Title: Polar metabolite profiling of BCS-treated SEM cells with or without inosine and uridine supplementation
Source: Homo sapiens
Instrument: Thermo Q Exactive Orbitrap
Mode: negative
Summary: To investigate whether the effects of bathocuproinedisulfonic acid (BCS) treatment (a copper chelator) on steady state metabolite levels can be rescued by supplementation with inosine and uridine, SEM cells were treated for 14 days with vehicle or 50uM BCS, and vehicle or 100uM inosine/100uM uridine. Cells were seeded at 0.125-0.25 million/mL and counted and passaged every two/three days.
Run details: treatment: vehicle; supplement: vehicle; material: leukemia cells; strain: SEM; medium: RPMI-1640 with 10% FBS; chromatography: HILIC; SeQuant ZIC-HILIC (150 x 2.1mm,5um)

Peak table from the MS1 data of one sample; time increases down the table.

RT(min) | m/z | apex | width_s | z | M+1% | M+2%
1.15 | 103.040 | 1.9e4 | 39 | - | - | -
1.17 | 103.015 | 2.4e4 | 69 | - | - | -
1.17 | 766.544 | 2.2e4 | 11 | - | - | -
1.17 | 171.989 | 2.0e4 | 68 | - | - | -
1.17 | 806.595 | 1.9e4 | 21 | - | - | -
1.17 | 126.094 | 1.8e4 | 25 | - | - | -
1.19 | 129.021 | 3.6e5 | 19 | - | - | -
1.19 | 194.989 | 2.2e4 | 37 | - | - | -
1.19 | 135.021 | 2.1e4 | 24 | - | - | -
1.19 | 236.998 | 2.0e4 | 40 | - | - | -
1.21 | 750.548 | 2.1e4 | 28 | - | - | -
1.23 | 92.025 | 2.5e4 | 17 | - | - | -
1.23 | 170.083 | 1.8e4 | 36 | - | - | -
1.25 | 244.986 | 3.1e4 | 52 | - | - | -
1.25 | 210.932 | 2.0e4 | 29 | - | - | -
1.25 | 208.016 | 2.0e4 | 12 | - | - | -
1.25 | 151.053 | 1.8e4 | 16 | - | - | -
1.27 | 456.939 | 1.8e4 | 21 | - | - | -
1.27 | 303.974 | 1.8e4 | 19 | - | - | -
1.31 | 293.139 | 2.5e4 | 75 | - | - | -
1.31 | 311.296 | 2.2e4 | 35 | - | - | -
1.31 | 242.221 | 2.0e4 | 11 | - | - | -
1.33 | 232.925 | 2.0e5 | 7 | - | - | -
1.33 | 121.053 | 3.0e4 | 17 | - | - | -
1.33 | 82.041 | 2.6e4 | 40 | - | - | -
1.33 | 270.207 | 2.6e4 | 90 | - | - | -
1.33 | 139.977 | 2.3e4 | 27 | - | - | -
1.33 | 170.997 | 2.0e4 | 13 | - | - | -
1.33 | 227.093 | 1.8e4 | 33 | - | - | -
1.35 | 279.163 | 2.1e4 | 16 | - | - | -
1.35 | 402.887 | 1.9e4 | 17 | - | - | -
1.39 | 183.000 | 2.1e4 | 28 | - | - | -
1.39 | 147.021 | 2.1e4 | 24 | - | - | -
1.39 | 870.591 | 2.0e4 | 48 | - | - | -
1.39 | 243.160 | 2.0e4 | 48 | - | - | -
1.39 | 136.005 | 2.0e4 | 12 | - | - | -
1.39 | 251.096 | 1.9e4 | 33 | - | - | -
1.39 | 132.931 | 1.8e4 | 36 | - | - | -
1.41 | 214.146 | 3.4e4 | 53 | - | - | -
1.41 | 197.098 | 2.2e4 | 57 | - | - | -
1.41 | 130.994 | 1.9e4 | 18 | - | - | -
1.41 | 142.016 | 1.8e4 | 13 | - | - | -
1.43 | 129.021 | 3.3e5 | 6 | - | - | -
1.43 | 260.918 | 2.2e4 | 60 | - | - | -
1.45 | 396.971 | 8.5e4 | 5 | - | - | -
1.45 | 394.992 | 4.3e4 | 70 | - | - | -
1.47 | 440.872 | 2.4e4 | 59 | - | - | -
1.47 | 105.990 | 1.9e4 | 29 | - | - | -
1.47 | 744.955 | 1.9e4 | 19 | - | - | -
1.47 | 211.019 | 1.9e4 | 6 | - | - | -
1.49 | 201.114 | 4.0e4 | 20 | - | - | -
1.49 | 190.017 | 2.6e4 | 77 | - | - | -
1.49 | 164.985 | 2.2e4 | 63 | - | - | -
1.49 | 225.150 | 2.2e4 | 16 | - | - | -
1.51 | 438.966 | 2.3e4 | 71 | - | - | -
1.51 | 103.015 | 2.1e4 | 17 | - | - | -
1.51 | 382.965 | 2.0e4 | 12 | - | - | -
1.53 | 148.053 | 5.2e4 | 10 | - | - | -
1.53 | 134.037 | 4.2e4 | 19 | - | - | -
1.53 | 136.053 | 4.0e4 | 7 | - | - | -
1.53 | 95.025 | 3.4e4 | 17 | - | - | -
1.53 | 124.005 | 2.7e4 | 17 | - | - | -
1.53 | 97.041 | 2.5e4 | 53 | - | - | -
1.53 | 201.078 | 2.5e4 | 75 | - | - | -
1.53 | 170.998 | 2.5e4 | 19 | - | - | -
1.53 | 227.129 | 2.2e4 | 34 | - | - | -
1.53 | 238.109 | 1.9e4 | 22 | - | - | -
1.53 | 372.957 | 1.8e4 | 11 | - | - | -
1.55 | 395.000 | 1.8e4 | 10 | - | - | -
1.55 | 101.036 | 1.8e4 | 14 | - | - | -
1.57 | 266.151 | 2.4e4 | 10 | - | - | -
1.57 | 141.093 | 2.1e4 | 82 | - | - | -
1.59 | 790.941 | 6.0e4 | 37 | - | - | -
1.59 | 264.160 | 2.1e4 | 18 | - | - | -
1.59 | 294.982 | 1.9e4 | 13 | - | - | -
1.61 | 396.970 | 7.6e4 | 8 | - | - | -
1.61 | 394.986 | 3.2e4 | 27 | - | - | -
1.61 | 291.008 | 1.9e4 | 16 | - | - | -
1.61 | 139.009 | 1.8e4 | 22 | - | - | -
1.63 | 792.939 | 1.9e4 | 13 | - | - | -
1.65 | 86.000 | 2.7e4 | 74 | - | - | -
1.65 | 224.166 | 1.9e4 | 43 | - | - | -
1.69 | 187.062 | 3.5e4 | 84 | - | - | -
1.69 | 213.150 | 2.8e4 | 99 | - | - | -
1.69 | 115.008 | 2.6e4 | 75 | - | - | -
1.69 | 328.183 | 2.5e4 | 64 | - | - | -
1.69 | 215.093 | 2.4e4 | 59 | - | - | -
1.69 | 118.042 | 2.4e4 | 11 | - | - | -
1.69 | 139.995 | 2.2e4 | 34 | - | - | -
1.69 | 299.186 | 1.8e4 | 18 | - | - | -
1.71 | 394.938 | 3.4e4 | 70 | - | - | -
1.71 | 241.145 | 2.4e4 | 84 | - | - | -
1.73 | 294.993 | 4.8e4 | 36 | - | - | -
1.75 | 106.042 | 3.2e5 | 5 | - | - | -
1.75 | 83.025 | 1.2e5 | 5 | - | - | -
1.75 | 707.143 | 1.2e5 | 6 | - | - | -
1.75 | 91.030 | 6.6e4 | 5 | - | - | -
1.75 | 463.264 | 5.3e4 | 7 | - | - | -
1.75 | 338.972 | 4.0e4 | 24 | - | - | -
1.75 | 120.058 | 3.8e4 | 11 | - | - | -
1.75 | 159.104 | 3.2e4 | 17 | - | - | -
1.77 | 811.535 | 1.8e5 | 7 | - | - | -
1.79 | 865.507 | 2.3e5 | 7 | - | - | -
1.79 | 773.538 | 1.2e5 | 7 | - | - | -
1.79 | 867.521 | 1.2e5 | 6 | 1 | 46 | -
1.79 | 599.029 | 9.6e4 | 5 | - | - | -
1.79 | 596.962 | 9.0e4 | 7 | - | - | -
1.81 | 836.548 | 5.4e5 | 19 | 1 | 41 | -
1.81 | 484.305 | 5.1e5 | 9 | - | - | -
1.81 | 838.564 | 3.1e5 | 12 | 1 | 42 | 20
1.81 | 819.521 | 2.1e5 | 8 | 1 | 43 | -
1.81 | 171.104 | 1.8e5 | 5 | - | - | -
1.81 | 776.561 | 1.8e5 | 6 | - | - | -
1.81 | 332.174 | 1.7e5 | 8 | - | - | -
1.81 | 768.554 | 1.7e5 | 6 | - | - | -
1.81 | 818.972 | 1.6e5 | 6 | - | - | -
1.81 | 615.025 | 1.6e5 | 5 | - | - | -
1.83 | 887.565 | 1.3e6 | 24 | 1 | 54 | -
1.83 | 654.303 | 9.7e5 | 12 | 1 | 48 | -
1.83 | 834.532 | 7.9e5 | 10 | - | - | -
1.83 | 810.532 | 3.9e5 | 9 | - | - | -
1.85 | 883.538 | 9.8e5 | 18 | 1 | 60 | -
1.85 | 861.555 | 6.0e5 | 28 | - | - | -
1.85 | 135.031 | 5.8e5 | 24 | - | - | -
1.85 | 760.518 | 5.8e5 | 24 | - | - | -
1.85 | 764.527 | 4.6e5 | 32 | - | - | -
1.85 | 812.547 | 4.2e5 | 13 | - | - | -
1.85 | 138.987 | 2.7e5 | 44 | - | - | -
1.85 | 857.523 | 2.5e5 | 7 | - | - | -
1.85 | 774.541 | 2.3e5 | 7 | - | - | -
1.87 | 848.606 | 1.1e6 | 25 | - | - | -
1.87 | 265.148 | 6.2e5 | 14 | - | - | -
1.87 | 747.520 | 5.7e5 | 16 | - | - | -
1.87 | 742.542 | 5.3e5 | 15 | - | - | -
1.88 | 789.552 | 1.6e6 | 23 | - | - | -
1.88 | 846.592 | 1.4e6 | 44 | - | - | -
1.88 | 281.248 | 9.7e5 | 14 | - | - | -
1.88 | 241.218 | 8.2e5 | 20 | - | - | -
1.88 | 818.558 | 7.2e5 | 26 | - | - | -
1.88 | 863.569 | 7.0e5 | 23 | - | - | -
1.88 | 268.983 | 6.9e5 | 20 | - | - | -
1.88 | 748.530 | 5.7e5 | 13 | - | - | -
1.88 | 722.516 | 5.3e5 | 28 | - | - | -
1.88 | 763.208 | 4.8e5 | 30 | - | - | -
1.88 | 122.992 | 3.8e5 | 9 | - | - | -
1.88 | 98.398 | 2.2e5 | 10 | - | - | -
1.90 | 423.034 | 1.2e6 | 5 | - | - | -
1.90 | 108.004 | 3.3e5 | 8 | - | - | -
1.92 | 775.553 | 3.0e5 | 12 | - | - | -
1.92 | 94.335 | 2.6e5 | 7 | - | - | -
1.94 | 423.231 | 1.0e6 | 13 | - | - | -
1.94 | 279.160 | 8.5e5 | 19 | - | - | -
1.94 | 530.035 | 5.9e5 | 9 | - | - | -
1.94 | 790.552 | 4.0e5 | 35 | - | - | -
1.94 | 106.996 | 3.9e5 | 8 | - | - | -
1.94 | 447.135 | 3.1e5 | 8 | - | - | -
1.94 | 94.995 | 2.8e5 | 7 | - | - | -
1.96 | 792.543 | 1.3e6 | 25 | - | - | -
1.96 | 749.192 | 1.1e6 | 21 | - | - | -
1.96 | 124.000 | 1.1e6 | 14 | - | - | -
1.96 | 786.533 | 6.7e5 | 16 | - | - | -
1.96 | 675.103 | 6.7e5 | 18 | - | - | -
1.96 | 266.032 | 6.6e5 | 19 | - | - | -
1.96 | 870.590 | 6.2e5 | 31 | - | - | -
1.96 | 721.159 | 6.1e5 | 15 | - | - | -
1.96 | 482.254 | 5.5e5 | 6 | - | - | -
1.96 | 860.614 | 4.8e5 | 18 | - | - | -
1.96 | 751.552 | 4.7e5 | 14 | - | - | -
1.98 | 766.544 | 1.3e6 | 29 | 1 | 53 | -
1.98 | 409.984 | 1.3e6 | 17 | - | - | -
1.98 | 350.013 | 1.1e6 | 19 | - | - | -
1.98 | 735.174 | 1.1e6 | 19 | - | - | -
1.98 | 229.017 | 1.0e6 | 14 | - | - | -
1.98 | 185.970 | 9.8e5 | 19 | - | - | -
1.98 | 135.987 | 7.1e5 | 9 | - | - | -
1.98 | 316.010 | 6.6e5 | 14 | - | - | -
1.98 | 269.131 | 3.9e5 | 38 | - | - | -
1.98 | 842.560 | 3.8e5 | 13 | - | - | -
2.00 | 151.982 | 1.7e6 | 19 | - | - | -
2.00 | 244.009 | 1.5e6 | 16 | - | - | -
2.00 | 251.096 | 1.5e6 | 21 | - | - | -
2.00 | 382.998 | 1.4e6 | 17 | - | - | -
2.00 | 337.012 | 1.0e6 | 13 | - | - | -
2.00 | 108.004 | 8.9e5 | 9 | - | - | -
2.00 | 241.072 | 7.6e5 | 16 | - | - | -
2.00 | 150.016 | 6.5e5 | 14 | - | - | -
2.00 | 153.990 | 5.5e5 | 19 | - | - | -
2.00 | 277.991 | 5.2e5 | 13 | - | - | -
2.00 | 193.009 | 5.1e5 | 16 | - | - | -
2.00 | 225.011 | 5.1e5 | 17 | - | - | -
2.00 | 822.582 | 4.2e5 | 14 | - | - | -
2.00 | 248.582 | 3.8e5 | 29 | - | - | -
2.02 | 305.019 | 1.8e6 | 17 | - | - | -
2.02 | 168.967 | 1.4e6 | 19 | - | - | -
2.02 | 105.752 | 1.3e6 | 19 | - | - | -
2.02 | 878.977 | 1.3e6 | 10 | 1 | 54 | -
2.02 | 426.987 | 1.2e6 | 16 | - | - | -
2.02 | 366.982 | 1.0e6 | 16 | - | - | -
2.02 | 750.548 | 8.6e5 | 33 | - | - | -
2.02 | 849.610 | 7.1e5 | 16 | - | - | -
2.02 | 750.195 | 5.5e5 | 23 | - | - | -
2.02 | 288.015 | 5.4e5 | 9 | - | - | -
2.02 | 94.335 | 5.3e5 | 17 | - | - | -
2.02 | 793.548 | 4.8e5 | 33 | - | - | -
2.02 | 184.961 | 4.7e5 | 16 | - | - | -
2.04 | 379.039 | 1.4e6 | 18 | - | - | -
2.04 | 379.199 | 1.1e6 | 14 | - | - | -
2.04 | 763.565 | 9.3e5 | 25 | - | - | -
2.04 | 227.017 | 6.8e5 | 19 | - | - | -
2.04 | 269.248 | 6.0e5 | 20 | - | - | -
2.04 | 94.224 | 5.1e5 | 19 | - | - | -
2.04 | 107.992 | 3.8e5 | 14 | - | - | -
2.06 | 94.226 | 1.4e6 | 18 | - | - | -
2.06 | 257.989 | 1.3e6 | 16 | - | - | -
2.06 | 456.964 | 1.3e6 | 16 | - | - | -
2.06 | 228.023 | 1.3e6 | 13 | - | - | -
2.06 | 199.171 | 1.1e6 | 16 | - | - | -
2.06 | 365.990 | 1.0e6 | 19 | - | - | -
2.06 | 379.207 | 9.3e5 | 18 | - | - | -
2.06 | 506.977 | 7.6e5 | 16 | - | - | -
2.06 | 229.986 | 6.8e5 | 21 | - | - | -
2.06 | 261.996 | 5.5e5 | 10 | - | - | -
2.06 | 267.160 | 5.1e5 | 14 | - | - | -
2.06 | 269.212 | 4.5e5 | 15 | - | - | -
2.08 | 832.987 | 1.8e6 | 14 | - | - | -
2.08 | 422.764 | 1.6e6 | 15 | - | - | -
2.08 | 297.153 | 1.4e6 | 32 | - | - | -
2.08 | 378.812 | 1.4e6 | 17 | - | - | -
2.08 | 94.113 | 1.4e6 | 19 | - | - | -
2.08 | 426.998 | 1.4e6 | 15 | - | - | -
2.08 | 94.753 | 1.3e6 | 19 | - | - | -
2.08 | 318.998 | 1.2e6 | 11 | - | - | -
2.08 | 290.990 | 1.1e6 | 17 | - | - | -
2.08 | 547.962 | 1.1e6 | 10 | - | - | -
2.08 | 210.041 | 1.1e6 | 21 | - | - | -
2.08 | 410.978 | 1.1e6 | 18 | - | - | -
2.08 | 332.993 | 9.9e5 | 13 | - | - | -
2.08 | 179.018 | 9.9e5 | 17 | - | - | -
2.08 | 847.595 | 8.0e5 | 34 | - | - | -
2.08 | 375.248 | 7.7e5 | 24 | - | - | -
2.08 | 289.023 | 7.0e5 | 23 | - | - | -
2.08 | 278.983 | 6.7e5 | 10 | - | - | -
2.08 | 378.967 | 6.3e5 | 11 | - | - | -
2.08 | 230.995 | 4.7e5 | 15 | - | - | -
2.08 | 275.007 | 4.5e5 | 8 | - | - | -
2.10 | 212.003 | 1.6e6 | 16 | - | - | -
2.10 | 171.140 | 1.4e6 | 15 | - | - | -
2.10 | 423.051 | 6.8e5 | 9 | - | - | -
2.10 | 363.978 | 6.6e5 | 16 | - | - | -
2.10 | 106.996 | 5.3e5 | 9 | - | - | -
2.10 | 834.986 | 4.8e5 | 6 | - | - | -
2.10 | 236.096 | 4.5e5 | 6 | - | - | -
2.11 | 108.004 | 7.0e5 | 14 | - | - | -
2.11 | 154.997 | 6.1e5 | 5 | - | - | -
2.11 | 201.114 | 5.8e5 | 13 | - | - | -
2.11 | 270.207 | 3.8e5 | 10 | - | - | -
2.13 | 682.014 | 1.4e6 | 11 | 1 | 28 | -
2.15 | 744.557 | 5.9e5 | 34 | - | - | -
2.15 | 422.770 | 5.9e5 | 20 | - | - | -
2.15 | 761.422 | 5.7e5 | 9 | - | - | -
2.15 | 888.571 | 4.0e5 | 9 | - | - | -
2.15 | 253.145 | 2.2e5 | 14 | - | - | -
2.17 | 448.306 | 1.7e6 | 13 | 1 | 26 | -
2.17 | 289.102 | 1.5e6 | 13 | 1 | 24 | -
2.17 | 221.082 | 5.9e5 | 20 | - | - | -
2.17 | 514.284 | 5.3e5 | 9 | - | - | -
2.17 | 236.039 | 3.6e5 | 5 | - | - | -
2.17 | 294.179 | 3.1e5 | 6 | - | - | -
2.17 | 786.534 | 2.9e5 | 15 | - | - | -
2.17 | 182.029 | 2.9e5 | 17 | - | - | -
2.17 | 87.009 | 2.1e5 | 8 | - | - | -
2.19 | 379.196 | 4.1e5 | 17 | - | - | -
2.19 | 177.093 | 3.4e5 | 10 | - | - | -
2.19 | 541.286 | 2.5e5 | 10 | - | - | -
2.21 | 143.109 | 1.7e6 | 15 | - | - | -
2.21 | 485.992 | 3.9e5 | 39 | - | - | -
2.21 | 629.341 | 3.7e5 | 14 | - | - | -
2.23 | 585.313 | 4.0e5 | 11 | - | - | -
2.23 | 836.549 | 3.5e5 | 25 | - | - | -
2.25 | 212.076 | 1.5e6 | 29 | 1 | 14 | -
2.25 | 171.104 | 1.1e6 | 11 | - | - | -
2.25 | 438.991 | 5.1e5 | 18 | - | - | -
2.25 | 165.042 | 3.7e5 | 16 | - | - | -
2.25 | 742.542 | 3.5e5 | 43 | - | - | -
2.25 | 760.518 | 2.8e5 | 24 | - | - | -
2.27 | 129.093 | 1.3e6 | 9 | - | - | -
2.27 | 226.182 | 7.8e5 | 17 | - | - | -
2.27 | 241.085 | 3.7e5 | 6 | - | - | -
2.27 | 764.566 | 3.5e5 | 11 | - | - | -
2.27 | 265.148 | 3.5e5 | 17 | - | - | -
2.27 | 464.301 | 3.2e5 | 7 | - | - | -
2.27 | 163.078 | 2.8e5 | 10 | - | - | -
2.29 | 214.146 | 1.8e6 | 7 | - | - | -
2.29 | 173.119 | 5.4e5 | 18 | - | - | -
2.29 | 842.560 | 3.7e5 | 18 | - | - | -
2.29 | 316.011 | 3.2e5 | 16 | - | - | -
2.29 | 145.088 | 2.6e5 | 9 | - | - | -
2.29 | 187.135 | 2.4e5 | 20 | - | - | -
2.29 | 166.016 | 1.8e5 | 29 | - | - | -
2.29 | 145.015 | 1.7e5 | 10 | - | - | -
2.31 | 115.078 | 1.5e6 | 10 | - | - | -
2.31 | 241.145 | 7.3e5 | 13 | - | - | -
2.31 | 243.160 | 5.9e5 | 10 | - | - | -
2.31 | 256.155 | 5.8e5 | 6 | - | - | -
2.31 | 183.103 | 4.5e5 | 9 | - | - | -
2.31 | 157.088 | 3.1e5 | 20 | - | - | -
2.31 | 209.010 | 2.9e5 | 15 | - | - | -
2.31 | 121.078 | 2.8e5 | 15 | - | - | -
2.31 | 214.182 | 2.3e5 | 8 | - | - | -
2.32 | 241.072 | 2.9e5 | 14 | - | - | -
2.32 | 199.098 | 1.7e5 | 29 | - | - | -
2.34 | 135.031 | 5.6e5 | 9 | - | - | -
2.34 | 94.226 | 5.4e5 | 8 | - | - | -
2.34 | 258.171 | 4.8e5 | 16 | - | - | -
2.34 | 379.046 | 3.0e5 | 15 | - | - | -
2.34 | 868.986 | 2.8e5 | 8 | - | - | -
2.34 | 262.988 | 1.9e5 | 9 | - | - | -
2.34 | 94.336 | 1.9e5 | 25 | - | - | -
2.36 | 378.816 | 3.5e5 | 24 | - | - | -
2.36 | 153.994 | 2.6e5 | 5 | - | - | -
2.36 | 667.997 | 2.4e5 | 9 | - | - | -
2.38 | 207.013 | 6.7e5 | 9 | - | - | -
2.38 | 187.008 | 5.9e5 | 9 | - | - | -
2.38 | 200.003 | 4.4e5 | 10 | - | - | -
2.38 | 577.026 | 2.9e5 | 9 | - | - | -
2.38 | 757.099 | 2.4e5 | 13 | - | - | -
2.38 | 96.977 | 2.3e5 | 9 | - | - | -
2.38 | 584.357 | 1.8e5 | 11 | - | - | -
2.38 | 98.025 | 1.6e5 | 24 | - | - | -
2.38 | 202.109 | 1.3e5 | 7 | - | - | -
2.40 | 192.013 | 1.3e6 | 12 | - | - | -
2.40 | 80.965 | 1.0e6 | 80 | - | - | -
2.40 | 623.980 | 6.5e5 | 9 | - | - | -
2.40 | 661.056 | 5.9e5 | 13 | - | - | -
2.40 | 153.024 | 4.0e5 | 9 | - | - | -
2.40 | 165.068 | 2.9e5 | 13 | - | - | -
2.40 | 306.967 | 2.8e5 | 9 | - | - | -
2.40 | 625.978 | 2.5e5 | 10 | - | - | -
2.40 | 490.880 | 2.3e5 | 22 | - | - | -
2.40 | 278.983 | 2.2e5 | 14 | - | - | -
2.40 | 289.980 | 2.2e5 | 6 | - | - | -
2.40 | 101.025 | 1.9e5 | 33 | - | - | -
2.40 | 181.017 | 1.7e5 | 15 | - | - | -
2.40 | 171.989 | 1.6e5 | 17 | - | - | -
2.40 | 71.889 | 1.4e5 | 29 | - | - | -
2.42 | 277.029 | 1.0e6 | 13 | - | - | -
2.42 | 126.997 | 5.5e5 | 8 | - | - | -
2.42 | 121.042 | 2.7e5 | 10 | - | - | -
2.42 | 237.052 | 2.2e5 | 12 | - | - | -
2.42 | 872.604 | 2.1e5 | 29 | - | - | -
2.44 | 125.989 | 1.5e6 | 12 | - | - | -
2.44 | 274.002 | 1.1e6 | 17 | - | - | -
2.44 | 141.984 | 7.8e5 | 10 | - | - | -
2.44 | 279.992 | 7.2e5 | 12 | - | - | -
2.44 | 201.973 | 6.9e5 | 9 | - | - | -
2.44 | 127.986 | 4.4e5 | 9 | - | - | -
2.44 | 197.013 | 3.6e5 | 7 | - | - | -
2.44 | 191.021 | 2.4e5 | 37 | - | - | -
2.44 | 503.980 | 2.3e5 | 10 | - | - | -
2.44 | 232.024 | 2.1e5 | 8 | - | - | -
2.44 | 683.017 | 2.0e5 | 7 | - | - | -
2.44 | 560.993 | 1.6e5 | 6 | - | - | -
2.44 | 752.561 | 1.6e5 | 16 | - | - | -
2.44 | 775.553 | 1.4e5 | 12 | - | - | -
2.44 | 684.012 | 1.3e5 | 5 | - | - | -
2.46 | 206.005 | 5.5e5 | 12 | - | - | -
2.46 | 200.130 | 3.9e5 | 14 | - | - | -
2.46 | 185.083 | 3.5e5 | 23 | - | - | -
2.48 | 192.068 | 7.6e5 | 13 | - | - | -
2.48 | 115.005 | 1.7e5 | 9 | - | - | -
2.48 | 243.124 | 1.6e5 | 8 | - | - | -
2.50 | 199.008 | 6.1e5 | 12 | - | - | -
2.50 | 197.083 | 2.3e5 | 7 | - | - | -
2.50 | 514.284 | 1.8e5 | 10 | - | - | -
2.50 | 200.998 | 1.4e5 | 7 | - | - | -
2.50 | 273.134 | 1.1e5 | 9 | - | - | -
2.52 | 213.964 | 4.9e5 | 9 | - | - | -
2.52 | 137.026 | 4.3e5 | 12 | - | - | -
2.52 | 96.970 | 2.4e5 | 47 | - | - | -
2.52 | 379.053 | 2.3e5 | 6 | - | - | -
2.52 | 122.008 | 1.5e5 | 10 | - | - | -
2.54 | 868.575 | 3.6e5 | 14 | - | - | -
2.54 | 187.062 | 3.3e5 | 22 | - | - | -
2.54 | 143.073 | 2.6e5 | 17 | - | - | -
2.54 | 227.129 | 2.4e5 | 28 | - | - | -
2.54 | 378.967 | 2.3e5 | 6 | - | - | -
2.54 | 187.098 | 2.2e5 | 32 | - | - | -
2.54 | 185.119 | 2.1e5 | 17 | - | - | -
2.54 | 227.017 | 2.0e5 | 12 | - | - | -
2.54 | 182.988 | 2.0e5 | 15 | - | - | -
2.54 | 337.330 | 2.0e5 | 9 | - | - | -
2.54 | 85.004 | 1.7e5 | 14 | - | - | -
2.55 | 647.990 | 1.4e6 | 32 | - | - | -
2.55 | 378.806 | 3.5e5 | 12 | - | - | -
2.55 | 171.013 | 2.4e5 | 8 | - | - | -
2.55 | 154.004 | 2.0e5 | 12 | - | - | -
2.55 | 213.150 | 1.8e5 | 10 | - | - | -
2.55 | 318.050 | 1.8e5 | 12 | - | - | -
2.55 | 223.986 | 1.6e5 | 7 | - | - | -
2.55 | 237.125 | 1.4e5 | 10 | - | - | -
